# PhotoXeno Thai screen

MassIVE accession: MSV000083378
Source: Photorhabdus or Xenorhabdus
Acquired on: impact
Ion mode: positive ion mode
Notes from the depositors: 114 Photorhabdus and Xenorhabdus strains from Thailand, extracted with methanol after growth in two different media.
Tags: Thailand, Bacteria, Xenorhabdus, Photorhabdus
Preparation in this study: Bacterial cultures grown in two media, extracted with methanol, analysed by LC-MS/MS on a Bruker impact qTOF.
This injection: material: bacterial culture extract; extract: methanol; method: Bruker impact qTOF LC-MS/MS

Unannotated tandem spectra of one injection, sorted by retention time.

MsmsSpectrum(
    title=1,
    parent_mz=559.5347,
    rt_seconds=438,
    moz=[133.0853, 177.1120, 124.0801, 102.0663, 146.0933, 155.0983, 221.1382, 199.1250, 243.1523, 168.1068],
    rel_int=[999, 693, 593, 503, 433, 394, 344, 297, 171, 164]
)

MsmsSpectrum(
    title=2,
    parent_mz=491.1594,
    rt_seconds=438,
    moz=[102.0664, 133.0855, 124.0797, 251.0483, 177.1117, 120.0794, 146.0929, 205.0430, 144.0766, 111.0718],
    rel_int=[999, 970, 766, 348, 290, 280, 252, 188, 186, 131]
)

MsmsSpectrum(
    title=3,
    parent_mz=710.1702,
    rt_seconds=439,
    moz=[133.0857, 177.1124, 221.1381, 146.0933, 199.1253, 155.0985, 124.0799, 102.0662, 243.1515, 265.1662],
    rel_int=[999, 576, 365, 343, 306, 301, 294, 271, 220, 206]
)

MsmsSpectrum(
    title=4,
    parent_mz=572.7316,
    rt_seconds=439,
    moz=[133.0853, 177.1120, 124.0800, 102.0664, 146.0934, 155.0988, 221.1381, 199.1246, 168.1069, 166.0897],
    rel_int=[999, 614, 533, 425, 403, 334, 287, 230, 210, 142]
)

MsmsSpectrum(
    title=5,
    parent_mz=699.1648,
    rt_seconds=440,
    moz=[133.0855, 177.1123, 221.1395, 124.0798, 102.0660, 146.0928, 144.0753, 199.1254, 155.0992, 166.0909],
    rel_int=[999, 501, 365, 320, 270, 248, 207, 186, 180, 146]
)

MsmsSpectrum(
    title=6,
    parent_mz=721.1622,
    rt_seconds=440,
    moz=[133.0853, 177.1121, 221.1384, 124.0798, 199.1257, 102.0664, 146.0937, 155.0977, 144.0760, 441.2990],
    rel_int=[999, 727, 451, 388, 323, 306, 296, 274, 242, 225]
)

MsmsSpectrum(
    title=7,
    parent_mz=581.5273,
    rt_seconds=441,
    moz=[133.0853, 177.1121, 124.0799, 303.0990, 102.0664, 146.0930, 155.0986, 221.1385, 199.1252, 168.1068],
    rel_int=[999, 548, 518, 490, 423, 352, 308, 262, 205, 177]
)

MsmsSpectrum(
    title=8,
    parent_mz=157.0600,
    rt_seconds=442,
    moz=[128.0614, 155.0599, 129.0679, 115.0532, 127.0537, 117.0693, 102.0455, 126.0462],
    rel_int=[999, 212, 170, 165, 164, 97, 93, 48]
)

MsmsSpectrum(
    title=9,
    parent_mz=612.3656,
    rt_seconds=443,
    moz=[133.0852, 177.1120, 124.0799, 102.0665, 146.0933, 155.0986, 221.1382, 199.1255, 168.1067, 243.1507],
    rel_int=[999, 590, 484, 402, 359, 310, 308, 207, 184, 154]
)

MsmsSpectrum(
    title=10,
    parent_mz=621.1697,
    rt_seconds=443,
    moz=[133.0853, 177.1121, 124.0801, 146.0934, 102.0664, 221.1385, 155.0986, 199.1254, 168.1071, 243.1516],
    rel_int=[999, 665, 503, 384, 382, 354, 316, 246, 210, 164]
)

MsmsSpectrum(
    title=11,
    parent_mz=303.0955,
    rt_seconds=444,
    moz=[239.1068, 157.0649, 129.0690, 117.0692, 215.0389, 111.0431, 105.0690, 240.1098, 219.9874, 233.0490],
    rel_int=[999, 987, 897, 746, 487, 395, 367, 342, 321, 308]
)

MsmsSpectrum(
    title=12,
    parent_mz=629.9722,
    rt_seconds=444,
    moz=[133.0854, 177.1122, 124.0796, 102.0664, 146.0934, 155.0985, 221.1382, 168.1068, 199.1253, 243.1520],
    rel_int=[999, 662, 500, 455, 366, 335, 308, 221, 211, 181]
)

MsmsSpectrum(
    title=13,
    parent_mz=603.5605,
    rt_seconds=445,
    moz=[133.0851, 177.1121, 124.0798, 102.0666, 146.0933, 155.0987, 221.1379, 199.1246, 321.0732, 168.1064],
    rel_int=[999, 558, 499, 405, 343, 332, 317, 269, 209, 201]
)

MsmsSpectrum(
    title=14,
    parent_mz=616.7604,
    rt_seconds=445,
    moz=[133.0857, 177.1122, 124.0800, 102.0667, 146.0934, 155.0988, 221.1378, 166.0900, 199.1252, 144.0765],
    rel_int=[999, 538, 456, 374, 324, 320, 300, 198, 185, 154]
)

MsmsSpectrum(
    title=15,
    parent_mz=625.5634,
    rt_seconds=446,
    moz=[133.0852, 177.1123, 124.0800, 102.0665, 146.0933, 155.0983, 221.1383, 199.1250, 168.1074, 243.1515],
    rel_int=[999, 569, 457, 372, 349, 322, 274, 232, 167, 145]
)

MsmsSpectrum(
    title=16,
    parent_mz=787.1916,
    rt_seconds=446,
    moz=[133.0854, 177.1117, 124.0802, 155.0983, 166.0904, 199.1245, 168.1051, 221.1396, 265.1656, 296.0804],
    rel_int=[999, 462, 286, 265, 187, 176, 162, 153, 139, 116]
)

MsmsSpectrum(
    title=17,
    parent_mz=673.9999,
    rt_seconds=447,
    moz=[133.0853, 177.1121, 124.0800, 221.1381, 102.0664, 146.0933, 155.0986, 199.1250, 168.1068, 188.1034],
    rel_int=[999, 644, 490, 359, 351, 340, 310, 236, 194, 183]
)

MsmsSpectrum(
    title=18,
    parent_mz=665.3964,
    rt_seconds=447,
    moz=[133.0851, 177.1123, 124.0799, 146.0932, 102.0664, 221.1386, 155.0985, 199.1253, 168.1069, 144.0763],
    rel_int=[999, 609, 492, 387, 325, 325, 302, 273, 216, 204]
)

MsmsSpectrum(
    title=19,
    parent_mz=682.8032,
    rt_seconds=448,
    moz=[133.0854, 177.1121, 124.0800, 102.0665, 146.0933, 221.1385, 155.0986, 199.1251, 168.1067, 166.0898],
    rel_int=[999, 660, 440, 327, 319, 296, 260, 234, 207, 184]
)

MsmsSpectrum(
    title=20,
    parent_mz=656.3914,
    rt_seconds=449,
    moz=[133.0851, 177.1121, 124.0798, 146.0930, 221.1383, 102.0665, 155.0985, 144.0763, 166.0895, 168.1065],
    rel_int=[999, 575, 369, 327, 317, 313, 277, 211, 190, 181]
)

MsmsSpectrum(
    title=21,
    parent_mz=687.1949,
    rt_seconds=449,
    moz=[133.0854, 177.1122, 124.0799, 155.0982, 146.0936, 102.0663, 221.1385, 199.1252, 144.0763, 166.0901],
    rel_int=[999, 691, 465, 390, 341, 338, 308, 199, 190, 174]
)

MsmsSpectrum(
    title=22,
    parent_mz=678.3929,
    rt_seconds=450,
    moz=[133.0854, 177.1122, 124.0801, 102.0659, 221.1384, 146.0932, 166.0901, 155.0984, 199.1253, 144.0768],
    rel_int=[999, 638, 463, 338, 337, 315, 282, 276, 238, 233]
)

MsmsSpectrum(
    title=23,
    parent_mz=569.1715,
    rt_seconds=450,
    moz=[133.0855, 177.1121, 124.0799, 102.0663, 146.0931, 155.0985, 221.1384, 168.1064, 199.1255, 166.0904],
    rel_int=[999, 662, 646, 573, 441, 370, 307, 267, 211, 159]
)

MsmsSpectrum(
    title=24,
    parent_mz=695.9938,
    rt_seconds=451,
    moz=[133.0854, 177.1120, 102.0666, 124.0803, 146.0931, 221.1384, 155.0984, 199.1255, 166.0901, 144.0765],
    rel_int=[999, 647, 387, 353, 300, 292, 244, 243, 200, 197]
)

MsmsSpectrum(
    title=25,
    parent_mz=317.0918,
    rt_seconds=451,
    moz=[234.0041, 217.0435, 116.0157, 214.0676, 129.0693, 100.9499, 162.0224, 156.0805, 202.0211, 275.0315],
    rel_int=[999, 784, 393, 292, 279, 264, 214, 186, 171, 167]
)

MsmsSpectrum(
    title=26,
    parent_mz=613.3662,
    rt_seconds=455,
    moz=[133.0851, 177.1121, 124.0800, 102.0664, 146.0934, 155.0987, 221.1385, 168.1068, 199.1248, 166.0901],
    rel_int=[999, 608, 533, 429, 334, 283, 261, 193, 189, 157]
)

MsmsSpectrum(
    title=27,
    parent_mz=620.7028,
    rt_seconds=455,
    moz=[133.0854, 177.1122, 124.0799, 102.0665, 146.0933, 155.0988, 221.1378, 199.1249, 144.0764, 168.1067],
    rel_int=[999, 630, 501, 424, 388, 285, 269, 211, 180, 165]
)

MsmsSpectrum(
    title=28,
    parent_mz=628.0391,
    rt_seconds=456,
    moz=[133.0853, 177.1118, 124.0800, 102.0662, 146.0934, 155.0986, 221.1380, 168.1069, 199.1252, 166.0900],
    rel_int=[999, 615, 549, 389, 310, 266, 254, 205, 196, 185]
)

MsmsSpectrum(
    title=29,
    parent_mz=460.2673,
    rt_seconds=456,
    moz=[102.0656, 183.0790, 460.2734, 133.0860, 301.9825, 147.0795, 302.9884, 155.0880, 443.7691, 443.2762],
    rel_int=[999, 887, 858, 806, 712, 613, 579, 519, 472, 437]
)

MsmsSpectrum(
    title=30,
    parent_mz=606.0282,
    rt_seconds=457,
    moz=[133.0853, 177.1123, 102.0663, 124.0801, 146.0929, 221.1380, 155.0985, 168.1063, 199.1251, 166.0902],
    rel_int=[999, 699, 521, 510, 452, 333, 306, 233, 190, 186]
)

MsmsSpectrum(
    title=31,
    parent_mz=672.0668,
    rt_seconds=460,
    moz=[133.0856, 177.1123, 124.0799, 102.0664, 146.0932, 221.1387, 155.0981, 199.1251, 168.1068, 166.0903],
    rel_int=[999, 638, 577, 455, 435, 266, 259, 238, 194, 192]
)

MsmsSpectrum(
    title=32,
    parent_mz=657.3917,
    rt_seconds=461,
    moz=[133.0855, 102.0665, 124.0801, 177.1118, 146.0936, 166.0896, 144.0767, 155.0989, 168.1075, 221.1392],
    rel_int=[999, 617, 589, 419, 275, 205, 195, 161, 111, 106]
)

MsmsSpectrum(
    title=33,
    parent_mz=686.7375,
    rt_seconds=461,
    moz=[133.0852, 102.0663, 124.0800, 177.1121, 144.0763, 146.0929, 166.0909, 117.0905, 155.0997, 188.1029],
    rel_int=[999, 528, 511, 380, 245, 242, 177, 164, 155, 109]
)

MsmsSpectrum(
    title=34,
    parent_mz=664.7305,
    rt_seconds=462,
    moz=[133.0850, 177.1116, 124.0800, 146.0933, 102.0666, 221.1386, 144.0763, 166.0901, 155.0985, 188.1029],
    rel_int=[999, 662, 505, 456, 451, 355, 331, 280, 234, 176]
)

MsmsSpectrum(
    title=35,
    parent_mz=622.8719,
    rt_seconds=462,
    moz=[133.0855, 102.0664, 124.0800, 177.1118, 146.0933, 144.0764, 155.0980, 166.0903, 117.0906, 168.1064],
    rel_int=[999, 641, 571, 338, 280, 174, 144, 125, 105, 83]
)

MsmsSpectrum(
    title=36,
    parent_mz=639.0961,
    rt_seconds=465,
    moz=[133.0853, 102.0664, 124.0798, 177.1120, 146.0933, 155.0982, 144.0763, 166.0900, 117.0901, 168.1071],
    rel_int=[999, 681, 623, 406, 352, 209, 193, 165, 123, 122]
)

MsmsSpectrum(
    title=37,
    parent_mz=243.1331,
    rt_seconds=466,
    moz=[117.0693, 240.1020, 115.0532, 97.0273, 113.0600, 128.0622, 152.0614, 153.0681, 241.1046, 118.0730],
    rel_int=[999, 734, 598, 576, 242, 242, 207, 174, 167, 163]
)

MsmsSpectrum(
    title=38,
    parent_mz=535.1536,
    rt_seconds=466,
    moz=[102.0663, 133.0855, 124.0798, 324.1596, 146.0929, 177.1120, 283.1206, 134.0257, 155.0987, 356.1317],
    rel_int=[999, 979, 709, 304, 249, 238, 198, 185, 167, 140]
)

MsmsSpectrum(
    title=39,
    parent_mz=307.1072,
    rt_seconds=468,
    moz=[116.0157, 144.0109, 162.0222, 112.0207, 204.0843, 131.0721, 130.0647, 119.0847, 307.1117, 146.0963],
    rel_int=[999, 228, 218, 190, 174, 152, 109, 96, 95, 93]
)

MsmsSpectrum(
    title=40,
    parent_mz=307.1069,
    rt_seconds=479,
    moz=[116.0155, 162.0223, 144.0111, 130.0648, 112.0214, 129.0693, 204.0846, 119.0842, 105.0695, 131.0714],
    rel_int=[999, 269, 218, 188, 181, 180, 179, 178, 146, 132]
)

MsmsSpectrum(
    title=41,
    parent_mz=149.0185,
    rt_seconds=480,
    moz=[121.0283, 103.0529, 122.0313, 123.0906, 135.0303, 100.9130, 101.0034, 118.9621, 134.9192, 96.0619],
    rel_int=[999, 344, 173, 106, 83, 75, 75, 67, 65, 62]
)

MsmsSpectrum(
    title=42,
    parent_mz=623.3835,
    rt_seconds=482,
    moz=[133.0853, 102.0666, 124.0800, 177.1122, 146.0931, 144.0765, 117.0906, 155.0990, 221.1387, 166.0903],
    rel_int=[999, 724, 722, 386, 323, 175, 142, 140, 110, 103]
)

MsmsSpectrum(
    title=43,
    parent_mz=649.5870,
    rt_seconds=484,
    moz=[133.0854, 102.0663, 124.0798, 177.1123, 146.0931, 144.0763, 166.0895, 117.0900, 155.0987, 168.1070],
    rel_int=[999, 691, 636, 426, 318, 221, 154, 141, 136, 117]
)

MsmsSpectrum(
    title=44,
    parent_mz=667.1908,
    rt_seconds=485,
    moz=[133.0855, 102.0664, 124.0800, 177.1122, 146.0933, 144.0762, 166.0899, 117.0905, 168.1066, 155.0990],
    rel_int=[999, 567, 553, 333, 288, 189, 153, 152, 139, 118]
)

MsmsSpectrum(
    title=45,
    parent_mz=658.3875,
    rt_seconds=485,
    moz=[133.0854, 102.0663, 124.0799, 177.1120, 146.0931, 155.0983, 144.0764, 166.0899, 117.0906, 168.1072],
    rel_int=[999, 612, 601, 352, 282, 189, 176, 121, 118, 111]
)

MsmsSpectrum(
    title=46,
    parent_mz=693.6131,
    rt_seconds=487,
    moz=[133.0851, 102.0665, 124.0800, 177.1123, 146.0929, 166.0901, 117.0901, 144.0760, 155.0986, 221.1388],
    rel_int=[999, 566, 532, 341, 299, 222, 175, 174, 149, 113]
)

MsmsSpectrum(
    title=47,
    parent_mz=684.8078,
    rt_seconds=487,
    moz=[133.0853, 102.0662, 124.0797, 177.1126, 146.0936, 144.0768, 155.0988, 117.0902, 168.1059, 166.0899],
    rel_int=[999, 611, 607, 385, 265, 215, 194, 188, 140, 134]
)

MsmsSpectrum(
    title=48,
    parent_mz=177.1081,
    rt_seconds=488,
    moz=[149.0236, 101.0018, 121.0281, 128.0629, 115.0549, 117.0698, 134.9548, 121.0896, 95.9719, 106.9998],
    rel_int=[999, 934, 668, 630, 315, 315, 271, 266, 250, 244]
)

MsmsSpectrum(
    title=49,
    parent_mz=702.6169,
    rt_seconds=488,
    moz=[133.0852, 102.0662, 124.0801, 177.1125, 146.0930, 155.0989, 117.0904, 166.0909, 221.1399, 131.0693],
    rel_int=[999, 521, 473, 374, 266, 229, 114, 110, 93, 91]
)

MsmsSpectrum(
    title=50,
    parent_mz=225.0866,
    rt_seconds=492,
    moz=[149.0228, 178.0778, 179.0846, 141.0692, 121.0272, 153.0679, 165.0709, 181.0652, 152.0619, 192.0911],
    rel_int=[999, 649, 397, 234, 180, 159, 155, 139, 135, 124]
)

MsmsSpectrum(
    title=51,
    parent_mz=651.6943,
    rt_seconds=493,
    moz=[133.0856, 177.1124, 124.0800, 146.0934, 102.0664, 221.1386, 155.0987, 199.1254, 168.1068, 117.0907],
    rel_int=[999, 677, 500, 466, 452, 307, 252, 230, 200, 198]
)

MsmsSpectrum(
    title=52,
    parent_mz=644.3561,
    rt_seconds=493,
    moz=[133.0852, 102.0664, 124.0801, 177.1119, 146.0934, 144.0764, 117.0905, 166.0895, 155.0988, 168.1064],
    rel_int=[999, 772, 457, 412, 301, 175, 174, 164, 150, 111]
)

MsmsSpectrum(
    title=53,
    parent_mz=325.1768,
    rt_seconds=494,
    moz=[325.1806, 120.0795, 117.0689, 198.2211, 166.0853, 152.9453, 155.0839, 261.1823, 103.0535, 131.0848],
    rel_int=[999, 519, 377, 167, 100, 70, 62, 41, 41, 38]
)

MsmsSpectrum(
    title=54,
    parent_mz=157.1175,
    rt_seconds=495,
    moz=[128.0621, 115.0532, 152.0625, 153.0688, 127.0535, 155.0842, 154.0757, 155.0604, 129.0684, 116.0559],
    rel_int=[999, 775, 718, 703, 701, 557, 526, 516, 296, 263]
)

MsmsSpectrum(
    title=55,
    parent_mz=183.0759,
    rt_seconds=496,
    moz=[115.0531, 153.0688, 155.0846, 165.0700, 128.0613, 154.0769, 129.0694, 152.0617, 155.0608, 183.0795],
    rel_int=[999, 946, 822, 789, 750, 431, 405, 370, 334, 285]
)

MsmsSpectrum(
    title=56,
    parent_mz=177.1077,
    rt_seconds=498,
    moz=[115.0522, 117.0680, 101.0008, 128.0621, 155.0841, 149.0224, 116.0567, 155.0618, 138.9928, 154.0763],
    rel_int=[999, 830, 730, 713, 573, 427, 403, 362, 315, 315]
)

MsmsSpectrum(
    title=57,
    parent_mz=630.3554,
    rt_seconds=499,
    moz=[133.0853, 124.0800, 102.0663, 177.1125, 146.0932, 144.0761, 155.0988, 166.0899, 117.0902, 188.1039],
    rel_int=[999, 579, 554, 377, 319, 274, 190, 170, 149, 144]
)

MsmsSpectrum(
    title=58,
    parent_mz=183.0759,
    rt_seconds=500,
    moz=[115.0533, 165.0698, 153.0693, 155.0850, 128.0615, 129.0685, 155.0598, 154.0766, 152.0616, 127.0540],
    rel_int=[999, 925, 850, 738, 682, 508, 425, 355, 354, 208]
)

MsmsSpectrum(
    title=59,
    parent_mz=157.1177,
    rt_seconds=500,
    moz=[128.0614, 115.0535, 153.0692, 155.0851, 155.0597, 127.0534, 129.0679, 152.0614, 154.0761, 126.0456],
    rel_int=[999, 749, 604, 545, 527, 485, 440, 426, 323, 129]
)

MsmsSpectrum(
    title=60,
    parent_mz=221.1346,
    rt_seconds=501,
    moz=[191.0859, 149.0232, 121.0277, 141.0695, 192.0897, 190.0761, 189.0702, 115.0539, 129.0703, 103.0543],
    rel_int=[999, 663, 190, 187, 170, 167, 156, 144, 113, 99]
)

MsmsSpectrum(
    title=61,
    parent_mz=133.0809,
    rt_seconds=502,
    moz=[128.0611, 129.0667, 103.0504, 127.0538, 102.0458, 106.0702, 126.0482, 105.0434, 119.0336, 130.0672],
    rel_int=[999, 306, 134, 80, 70, 57, 56, 52, 51, 46]
)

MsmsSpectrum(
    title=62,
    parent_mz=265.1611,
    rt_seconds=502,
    moz=[105.0323, 165.0701, 166.0752, 115.0536, 201.0540, 199.0381, 167.0816, 123.0423, 198.0422, 191.0836],
    rel_int=[999, 618, 494, 273, 270, 229, 219, 193, 186, 167]
)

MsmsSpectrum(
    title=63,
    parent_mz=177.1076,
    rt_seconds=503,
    moz=[155.0836, 128.0617, 153.0700, 117.0704, 129.0682, 115.0544, 123.0434, 95.0479, 155.0583, 152.0620],
    rel_int=[999, 861, 861, 667, 640, 617, 506, 465, 424, 336]
)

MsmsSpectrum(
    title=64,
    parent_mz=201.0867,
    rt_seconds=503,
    moz=[115.0534, 155.0849, 128.0614, 129.0686, 153.0694, 143.0850, 117.0689, 155.0598, 154.0762, 165.0701],
    rel_int=[999, 981, 927, 524, 502, 406, 387, 320, 308, 225]
)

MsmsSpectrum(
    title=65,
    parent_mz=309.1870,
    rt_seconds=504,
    moz=[270.1496, 155.0846, 271.1510, 105.0314, 143.0848, 104.0479, 135.0913, 228.1037, 136.9737, 163.0737],
    rel_int=[999, 129, 123, 113, 89, 85, 83, 82, 78, 72]
)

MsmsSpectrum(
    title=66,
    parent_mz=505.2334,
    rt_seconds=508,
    moz=[133.0856, 124.0797, 102.0663, 146.0922, 135.0909, 177.1118, 115.0745, 155.0999, 166.0899, 168.1073],
    rel_int=[999, 688, 618, 313, 305, 198, 116, 111, 107, 106]
)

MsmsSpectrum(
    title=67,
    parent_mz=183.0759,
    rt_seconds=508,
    moz=[115.0540, 128.0607, 155.0853, 153.0692, 165.0711, 129.0673, 97.9675, 152.0612, 154.0763, 141.0709],
    rel_int=[999, 873, 835, 804, 653, 394, 304, 290, 266, 230]
)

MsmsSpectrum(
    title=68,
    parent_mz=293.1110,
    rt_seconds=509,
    moz=[203.1540, 135.0910, 115.0518, 178.0775, 118.0633, 136.9319, 191.1055, 181.1359, 114.1010, 111.0794],
    rel_int=[999, 988, 462, 411, 405, 314, 297, 234, 217, 211]
)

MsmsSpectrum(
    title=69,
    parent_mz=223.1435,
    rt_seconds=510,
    moz=[149.0234, 191.0849, 165.0687, 192.0931, 190.0756, 110.9976, 134.9569, 189.0694, 120.0025, 135.0070],
    rel_int=[999, 734, 280, 258, 226, 193, 171, 171, 169, 164]
)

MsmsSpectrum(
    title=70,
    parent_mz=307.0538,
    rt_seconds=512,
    moz=[135.0911, 118.0647, 199.1800, 136.9739, 209.1147, 106.0642, 152.9430, 134.9553, 191.1092, 230.0598],
    rel_int=[999, 384, 173, 143, 129, 121, 98, 90, 84, 79]
)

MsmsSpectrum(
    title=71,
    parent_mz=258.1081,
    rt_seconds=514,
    moz=[117.0689, 115.0534, 254.0819, 111.0436, 129.0693, 255.0840, 157.0644, 128.0629, 153.0686, 226.0856],
    rel_int=[999, 428, 289, 249, 218, 188, 179, 149, 127, 127]
)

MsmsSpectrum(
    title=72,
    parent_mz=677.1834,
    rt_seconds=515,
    moz=[133.0853, 124.0800, 102.0665, 177.1120, 146.0934, 166.0900, 144.0763, 117.0907, 188.1027, 221.1386],
    rel_int=[999, 519, 494, 398, 304, 217, 215, 162, 120, 116]
)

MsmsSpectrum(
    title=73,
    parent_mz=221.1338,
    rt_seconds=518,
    moz=[191.0854, 149.0235, 115.0525, 192.0907, 190.0762, 134.9563, 165.0689, 121.0263, 146.0572, 189.0679],
    rel_int=[999, 668, 300, 270, 255, 209, 207, 196, 111, 111]
)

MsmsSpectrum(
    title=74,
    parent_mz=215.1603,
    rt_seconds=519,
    moz=[191.0854, 115.0540, 102.9520, 134.9556, 118.9460, 130.0067, 117.0684, 166.0887, 132.0069, 142.0626],
    rel_int=[999, 364, 274, 270, 257, 239, 234, 234, 211, 211]
)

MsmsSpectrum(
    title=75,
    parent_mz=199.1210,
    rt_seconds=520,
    moz=[98.0599, 154.0749, 155.0852, 117.0685, 124.1111, 191.0855, 128.0626, 117.9335, 127.0534, 129.0670],
    rel_int=[999, 930, 689, 565, 469, 448, 400, 331, 289, 289]
)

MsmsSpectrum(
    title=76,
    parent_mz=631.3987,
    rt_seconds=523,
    moz=[133.0855, 102.0663, 124.0801, 327.1965, 177.1122, 146.0936, 166.0900, 99.0789, 144.0764, 155.0986],
    rel_int=[999, 516, 471, 395, 320, 247, 156, 135, 135, 120]
)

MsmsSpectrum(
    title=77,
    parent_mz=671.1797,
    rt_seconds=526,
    moz=[133.0856, 124.0800, 177.1124, 102.0655, 255.1361, 146.0928, 671.1830, 221.1389, 188.1034, 213.0923],
    rel_int=[999, 625, 516, 509, 310, 304, 296, 231, 203, 189]
)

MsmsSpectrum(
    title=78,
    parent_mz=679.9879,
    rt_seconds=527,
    moz=[133.0850, 102.0664, 124.0798, 177.1126, 255.1382, 146.0937, 213.0929, 144.0775, 166.0905, 117.0909],
    rel_int=[999, 508, 327, 204, 178, 173, 133, 130, 110, 107]
)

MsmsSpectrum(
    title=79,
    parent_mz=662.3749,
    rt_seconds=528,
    moz=[133.0856, 102.0669, 124.0801, 213.0907, 155.0989, 255.1388, 177.1113, 117.0904, 99.0791, 221.1399],
    rel_int=[999, 997, 749, 518, 515, 491, 348, 277, 270, 262]
)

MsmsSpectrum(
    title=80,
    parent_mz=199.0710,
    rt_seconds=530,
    moz=[152.0615, 115.0529, 117.0687, 153.0684, 128.0619, 154.0737, 165.0713, 129.0690, 143.0835, 166.0771],
    rel_int=[999, 830, 785, 699, 651, 495, 402, 284, 239, 233]
)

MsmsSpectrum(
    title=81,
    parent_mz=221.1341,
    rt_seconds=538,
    moz=[191.0852, 190.0791, 192.0921, 149.0232, 102.9153, 202.0748, 133.0432, 189.0164, 134.9566, 105.0688],
    rel_int=[999, 305, 261, 158, 111, 92, 90, 88, 86, 83]
)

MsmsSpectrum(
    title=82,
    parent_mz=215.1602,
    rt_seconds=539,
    moz=[191.0862, 190.0768, 192.0949, 103.0545, 115.0517, 143.0075, 165.0703, 142.0417, 98.0580, 134.0023],
    rel_int=[999, 378, 271, 248, 229, 206, 195, 179, 175, 175]
)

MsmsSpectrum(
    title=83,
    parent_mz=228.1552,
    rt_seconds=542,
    moz=[182.1542, 152.1420, 203.0832, 181.0983, 151.0531, 157.0015, 115.0548, 191.0870, 127.1119, 133.0704],
    rel_int=[999, 808, 389, 329, 305, 293, 275, 275, 263, 245]
)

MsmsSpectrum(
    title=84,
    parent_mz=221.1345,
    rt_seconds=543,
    moz=[191.0854, 192.0903, 115.0526, 190.0761, 105.0693, 146.0589, 189.0704, 114.9695, 118.0404, 191.1191],
    rel_int=[999, 289, 206, 197, 164, 158, 158, 134, 128, 125]
)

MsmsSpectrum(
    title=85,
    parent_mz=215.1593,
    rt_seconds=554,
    moz=[107.0480, 152.0606, 191.0851, 165.0706, 135.0436, 128.0599, 167.0839, 108.0505, 115.0523, 166.0792],
    rel_int=[999, 640, 466, 449, 371, 356, 320, 238, 209, 189]
)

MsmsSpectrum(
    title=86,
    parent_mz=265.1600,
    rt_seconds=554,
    moz=[213.0910, 135.0439, 107.0481, 167.0858, 152.0616, 165.0696, 177.0704, 195.0802, 103.0533, 123.0430],
    rel_int=[999, 810, 662, 261, 210, 163, 159, 148, 143, 67]
)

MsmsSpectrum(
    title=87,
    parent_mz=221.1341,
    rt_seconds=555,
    moz=[191.0860, 192.0905, 149.0230, 190.0789, 134.9581, 189.0708, 118.9461, 164.9620, 118.9257, 150.0269],
    rel_int=[999, 988, 475, 376, 239, 224, 201, 175, 171, 171]
)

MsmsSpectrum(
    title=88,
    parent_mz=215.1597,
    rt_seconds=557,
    moz=[158.1903, 192.0932, 213.0888, 107.0488, 135.0441, 159.1916, 211.1415, 212.1463, 103.0525],
    rel_int=[999, 189, 134, 124, 113, 101, 99, 52, 45]
)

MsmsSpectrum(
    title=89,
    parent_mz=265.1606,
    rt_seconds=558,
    moz=[213.0908, 135.0435, 107.0478, 177.0707, 152.0614, 191.0865, 165.0695, 167.0856, 220.0889, 129.0693],
    rel_int=[999, 739, 576, 215, 194, 193, 187, 171, 161, 157]
)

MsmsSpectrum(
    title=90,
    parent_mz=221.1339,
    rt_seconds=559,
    moz=[191.0846, 192.0902, 134.9555, 149.0227, 189.0694, 190.1049, 118.9453, 116.9653, 132.0435, 143.9435],
    rel_int=[999, 299, 258, 185, 160, 120, 108, 96, 96, 93]
)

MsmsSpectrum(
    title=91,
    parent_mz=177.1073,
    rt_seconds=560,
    moz=[101.0023, 117.0652, 134.9578, 119.9316, 95.9716, 115.0557, 120.0178, 146.0592, 155.0611, 174.9606],
    rel_int=[999, 397, 340, 288, 263, 237, 224, 224, 192, 192]
)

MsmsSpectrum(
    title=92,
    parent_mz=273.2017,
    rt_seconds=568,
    moz=[117.0693, 105.0682, 215.1068, 167.0606, 105.0327, 123.0431, 103.0521, 192.0935, 107.0483, 141.0671],
    rel_int=[999, 937, 923, 825, 784, 736, 583, 534, 361, 319]
)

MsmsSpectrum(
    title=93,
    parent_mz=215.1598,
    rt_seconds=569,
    moz=[191.0865, 192.0928, 109.1029, 190.0760, 142.0402, 165.0730, 189.0692, 171.0980, 98.0580, 141.9518],
    rel_int=[999, 526, 389, 284, 263, 263, 247, 237, 231, 231]
)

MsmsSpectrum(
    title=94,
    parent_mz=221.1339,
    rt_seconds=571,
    moz=[191.0854, 192.0919, 189.0713, 207.0319, 149.0216, 190.0759, 134.9576, 157.0424, 106.9792, 132.9385],
    rel_int=[999, 292, 249, 188, 175, 160, 145, 102, 97, 94]
)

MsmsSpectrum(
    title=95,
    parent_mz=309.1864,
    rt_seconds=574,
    moz=[136.9743, 154.9827, 155.0860, 95.0842, 103.0056, 152.9420, 119.9991, 229.2242, 117.0682, 147.0311],
    rel_int=[999, 409, 285, 281, 271, 214, 205, 205, 200, 200]
)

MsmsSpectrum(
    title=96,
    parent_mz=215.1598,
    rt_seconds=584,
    moz=[191.0854, 115.0526, 117.0690, 192.0936, 129.0695, 190.0760, 128.0602, 134.9539, 155.0821, 165.0704],
    rel_int=[999, 620, 616, 530, 455, 312, 275, 260, 256, 241]
)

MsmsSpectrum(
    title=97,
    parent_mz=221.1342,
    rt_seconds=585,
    moz=[191.0852, 192.0917, 189.0693, 103.0054, 193.0959, 134.9558, 121.0620, 120.0524, 150.9499, 219.0767],
    rel_int=[999, 421, 154, 141, 130, 103, 80, 72, 72, 72]
)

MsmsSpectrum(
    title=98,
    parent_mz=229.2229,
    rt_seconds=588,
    moz=[229.2269, 172.2063, 203.0853, 173.2109, 202.0780, 142.0420, 109.0993, 146.9303],
    rel_int=[999, 854, 70, 68, 50, 42, 36, 36]
)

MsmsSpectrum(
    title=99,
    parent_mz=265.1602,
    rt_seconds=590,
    moz=[136.9305, 118.9207, 192.9562, 154.9418, 191.0882, 192.0921, 210.9675, 242.9844, 174.9477, 203.0881],
    rel_int=[999, 452, 279, 241, 133, 133, 130, 119, 112, 110]
)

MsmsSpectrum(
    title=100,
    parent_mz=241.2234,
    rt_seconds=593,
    moz=[165.0694, 136.9293, 166.0726, 184.2061, 118.9203, 97.1007, 154.0718, 228.0909, 116.0629, 192.0920],
    rel_int=[999, 228, 190, 159, 131, 107, 88, 81, 76, 65]
)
